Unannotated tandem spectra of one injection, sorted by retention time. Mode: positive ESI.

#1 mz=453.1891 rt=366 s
90.112|10
95.086|12
111.080|8
130.913|8
141.064|7
160.988|11
173.097|8
177.118|9
181.085|8
235.137|8
267.158|9
312.147|8
331.148|13
348.269|8
437.344|11
443.858|9
451.297|17
453.189|100

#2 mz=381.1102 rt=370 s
125.097|16
127.162|14
141.091|14
163.075|14
173.130|14
282.283|13
292.051|14
317.219|16
325.326|15
334.195|14
345.300|14
360.739|16
362.316|16
366.288|13
373.237|14
379.202|17
379.311|14
381.112|100

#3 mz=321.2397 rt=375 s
89.070|6
97.099|9
110.908|6
120.160|6
137.091|8
141.123|5
163.072|5
163.141|5
174.089|5
193.156|5
245.232|11
253.155|6
255.151|7
263.237|14
303.239|5
316.195|5
319.153|7
321.241|100

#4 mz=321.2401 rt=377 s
95.070|8
97.063|10
107.088|7
121.101|10
151.096|11
161.137|9
181.163|9
181.197|9
189.120|8
245.225|15
263.240|19
303.093|9
303.194|11
303.232|12
304.184|12
319.132|10
319.281|8
321.240|100

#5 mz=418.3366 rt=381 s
123.035|7
141.050|36
159.063|35
169.051|47
187.066|67
188.068|12
197.052|13
215.066|65
225.126|9
271.142|100
272.144|22
299.217|21
300.219|8
327.216|20
345.233|8
401.307|55
402.311|10
418.337|10

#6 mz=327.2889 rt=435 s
76.038|64
95.087|61
96.090|46
97.103|44
109.100|56
111.116|40
121.116|39
127.079|38
153.092|43
179.121|45
255.228|38
256.133|40
281.282|94
291.261|42
309.276|55
323.940|37
325.273|51
327.289|100

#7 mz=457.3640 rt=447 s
103.043|47
111.115|56
121.097|41
132.106|42
133.104|43
183.118|42
205.193|53
247.248|43
271.155|43
272.164|55
293.286|49
313.287|41
374.679|46
403.339|44
422.338|44
439.350|100
453.661|48
455.350|97

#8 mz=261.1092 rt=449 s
99.088|3
125.091|11
146.047|14
149.012|10
165.125|19
167.108|14
183.137|8
207.134|16
209.150|12
219.094|11
225.072|7
230.122|6
243.160|12
243.231|32
244.134|9
245.232|13
261.110|100

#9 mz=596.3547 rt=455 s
173.094|14
180.990|52
188.993|15
234.997|22
237.053|23
244.984|13
262.996|100
263.996|16
315.099|16
319.061|19
347.122|13
397.341|13
449.199|27
505.251|16
579.328|60
581.336|18
593.395|14
594.404|14

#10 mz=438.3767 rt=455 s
89.063|31
99.047|23
99.118|23
112.900|26
133.085|26
173.133|21
183.207|22
191.177|30
195.170|24
206.240|23
239.151|37
299.264|23
376.328|58
385.307|38
403.321|27
421.353|100
422.355|37
423.308|23

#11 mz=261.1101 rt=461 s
90.059|43
99.043|32
102.025|27
105.077|30
127.077|33
151.111|33
156.955|41
173.133|38
190.132|31
207.145|27
213.104|29
225.141|41
227.161|32
242.153|31
261.112|100

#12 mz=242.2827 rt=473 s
103.073|11
105.032|14
165.074|15
169.012|9
170.860|1
177.166|7
183.099|15
207.139|12
225.150|10
242.284|100

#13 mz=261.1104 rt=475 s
95.087|23
124.081|19
125.057|20
127.120|22
163.105|15
166.123|17
167.108|14
184.099|18
185.106|5
189.128|13
192.111|15
202.104|14
207.137|17
227.126|17
243.206|30
245.135|12
245.297|5
261.109|100

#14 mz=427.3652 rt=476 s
83.050|23
84.091|26
132.101|22
133.099|28
135.117|40
137.131|31
143.072|40
147.115|25
153.105|25
173.100|24
177.126|26
189.095|22
265.256|34
407.363|26
409.350|34
410.348|28
411.360|44
427.361|100

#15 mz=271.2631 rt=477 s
95.083|44
99.116|42
104.028|35
111.080|42
117.088|30
131.106|37
149.072|38
191.161|32
207.074|44
214.100|39
229.218|44
237.018|34
237.232|34
240.058|32
252.226|41
255.158|34
268.717|30
271.266|100

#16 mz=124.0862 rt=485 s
96.861|3
124.087|100

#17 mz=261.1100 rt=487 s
83.072|21
95.045|12
105.067|11
121.103|23
123.078|19
148.079|13
168.081|19
176.931|2
182.151|12
190.997|21
201.110|15
207.141|24
232.996|6
239.018|18
258.024|6
261.113|100

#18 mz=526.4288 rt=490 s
89.062|22
123.076|19
127.142|21
133.084|29
133.103|19
137.100|20
149.097|20
173.078|29
177.121|18
225.112|27
327.202|19
327.291|23
372.980|20
507.427|19
509.401|58
524.351|20
524.399|25
526.427|100

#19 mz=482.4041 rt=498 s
89.010|30
89.061|35
171.110|28
201.153|26
224.134|30
265.261|34
271.114|26
276.158|26
283.171|64
313.258|28
337.111|48
465.380|100
465.428|29
466.382|42
468.377|28
479.353|73
480.353|40
482.398|100

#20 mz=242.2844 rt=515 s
105.904|10
106.954|10
138.101|10
165.089|8
174.013|6
183.083|13
187.151|8
197.094|9
197.133|10
198.005|11
207.138|13
226.130|10
226.177|10
242.287|100

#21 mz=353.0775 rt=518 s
85.106|39
93.028|30
149.084|30
151.095|39
162.102|33
191.142|31
196.140|39
203.066|27
207.137|36
225.117|25
235.210|30
285.126|30
290.301|33
293.286|32
335.334|27
337.236|26
351.211|100
353.073|72

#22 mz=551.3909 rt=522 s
107.073|2
139.111|2
204.161|2
227.128|2
235.131|2
239.127|4
239.181|2
283.176|3
295.229|3
314.282|3
315.280|3
513.401|3
519.429|3
535.453|2
548.432|3
549.365|6
549.406|6
551.394|100

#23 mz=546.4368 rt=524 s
125.096|33
199.131|14
217.148|19
223.120|14
227.127|18
244.138|12
262.211|12
273.171|52
274.171|25
278.177|12
293.140|12
313.274|100
337.105|60
511.342|18
511.404|54
513.402|16
529.421|12
544.406|20

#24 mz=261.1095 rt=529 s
80.084|9
118.068|10
139.111|10
151.108|12
159.086|10
167.100|7
181.154|7
186.186|11
192.921|8
207.102|14
209.155|11
225.149|10
234.954|10
261.112|100

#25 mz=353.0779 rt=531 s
121.103|32
141.925|23
151.096|47
189.136|23
215.093|23
227.060|22
254.142|26
275.161|24
284.294|26
333.215|22
334.239|23
334.304|54
335.119|34
335.250|26
337.313|23
344.263|25
351.215|100
353.081|51

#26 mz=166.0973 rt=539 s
107.064|12
107.083|10
108.001|9
120.085|11
121.099|10
123.913|3
124.087|42
125.086|7
139.126|12
148.088|16
149.058|12
150.020|10
151.094|10
155.150|5
166.096|100

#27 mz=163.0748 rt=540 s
84.091|28
105.035|45
118.967|29
121.077|29
124.097|42
136.064|45
146.056|22
148.089|27
163.073|100

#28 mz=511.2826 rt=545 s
95.047|8
104.992|8
125.131|8
137.131|11
142.939|100
142.972|7
144.934|8
147.118|7
160.951|9
167.077|9
211.137|8
247.845|8
264.088|8
282.282|8
365.138|15
366.418|8
509.410|8
511.290|35

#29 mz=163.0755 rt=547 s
105.032|73
163.075|100

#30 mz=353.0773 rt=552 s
83.011|25
97.063|24
101.063|23
119.090|16
121.099|17
133.089|25
151.094|22
165.135|22
173.156|20
193.081|19
195.128|19
255.217|21
283.148|22
333.212|23
351.135|18
351.174|27
351.212|100
353.079|55

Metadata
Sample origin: Homo sapiens
Mass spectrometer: maXis
Study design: Skin and surface swab metabolomics of surfers sampled, covering body sites and the surfboard. The design compares body site and surfboard across volunteers.
Preparation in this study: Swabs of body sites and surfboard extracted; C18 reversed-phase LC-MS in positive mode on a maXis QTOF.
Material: skin swab: Eye
Method: C18 reversed phase, positive mode, maXis
Project: Surferbiome Ireland
Keywords: surfer, american gut
Repository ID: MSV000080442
